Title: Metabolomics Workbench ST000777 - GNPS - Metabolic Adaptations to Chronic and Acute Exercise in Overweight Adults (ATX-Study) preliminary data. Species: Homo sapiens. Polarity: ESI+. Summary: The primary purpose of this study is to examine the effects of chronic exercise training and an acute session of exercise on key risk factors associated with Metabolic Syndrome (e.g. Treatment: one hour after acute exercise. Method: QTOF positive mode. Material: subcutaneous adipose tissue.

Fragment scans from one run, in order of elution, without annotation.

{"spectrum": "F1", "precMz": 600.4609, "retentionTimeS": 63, "mz_values": [600.4656, 415.2548, 302.1462, 322.2384, 321.2427, 485.3128, 88.1155, 133.0865, 513.2421, 177.1154, 89.1159, 313.1424, 301.1338], "intensity_values": [999, 102, 99, 80, 77, 46, 40, 36, 35, 28, 21, 9, 9]}

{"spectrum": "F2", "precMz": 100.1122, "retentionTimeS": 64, "mz_values": [55.0581, 100.1144, 83.0868, 53.0407, 58.0712], "intensity_values": [999, 822, 803, 36, 24]}

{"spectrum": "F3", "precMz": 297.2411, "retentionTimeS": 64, "mz_values": [150.0272, 149.0226, 280.1637, 205.0810, 279.2271, 278.9077, 214.9592, 154.0972, 214.1560, 206.0791, 206.0919, 122.0374], "intensity_values": [999, 927, 868, 218, 218, 145, 96, 81, 64, 62, 47, 24]}

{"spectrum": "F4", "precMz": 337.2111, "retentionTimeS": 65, "mz_values": [337.2075, 59.0638, 236.1850, 216.9483, 279.0939, 235.1671], "intensity_values": [999, 373, 186, 166, 54, 25]}

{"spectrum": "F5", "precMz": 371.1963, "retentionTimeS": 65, "mz_values": [59.0686, 59.0629], "intensity_values": [999, 901]}

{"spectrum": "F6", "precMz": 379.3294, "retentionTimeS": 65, "mz_values": [214.9518, 379.3243, 306.2466, 100.1137, 101.1135, 258.9561, 319.0056, 258.9373, 256.9889, 222.9663, 257.9619, 257.0066, 256.9635, 154.9294, 258.9732, 153.0251, 318.9775, 214.9872, 196.9464, 84.0890], "intensity_values": [999, 631, 482, 479, 403, 367, 354, 350, 336, 263, 212, 177, 159, 110, 106, 82, 79, 65, 31, 20]}

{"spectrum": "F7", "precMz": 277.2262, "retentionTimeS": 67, "mz_values": [277.2271, 86.0968, 157.0150, 98.9787, 217.0817, 58.0681, 156.9348], "intensity_values": [999, 284, 223, 140, 50, 17, 14]}

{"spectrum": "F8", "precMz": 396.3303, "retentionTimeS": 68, "mz_values": [379.3040, 396.3286, 133.0854, 229.9688, 118.1203, 187.9194, 89.0588, 239.1582, 169.9126], "intensity_values": [999, 727, 199, 168, 160, 101, 93, 38, 32]}

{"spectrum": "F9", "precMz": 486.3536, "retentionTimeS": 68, "mz_values": [486.3501, 360.9233, 88.1102, 88.1187, 199.0797, 426.0398, 175.0675, 100.1088, 100.1152], "intensity_values": [999, 117, 113, 94, 65, 64, 61, 46, 31]}

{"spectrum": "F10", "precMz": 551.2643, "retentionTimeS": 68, "mz_values": [551.2715, 534.2552, 491.0915, 266.1163, 59.0692, 59.0613], "intensity_values": [999, 827, 175, 128, 61, 20]}

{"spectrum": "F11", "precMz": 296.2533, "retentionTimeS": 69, "mz_values": [149.0235, 279.1585, 205.0857, 57.0735, 121.0270, 296.2562, 223.1005, 167.0328, 93.0333], "intensity_values": [999, 274, 163, 39, 36, 22, 18, 16, 12]}

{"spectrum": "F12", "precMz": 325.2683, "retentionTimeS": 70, "mz_values": [308.2590, 238.1529, 112.9907], "intensity_values": [999, 293, 202]}
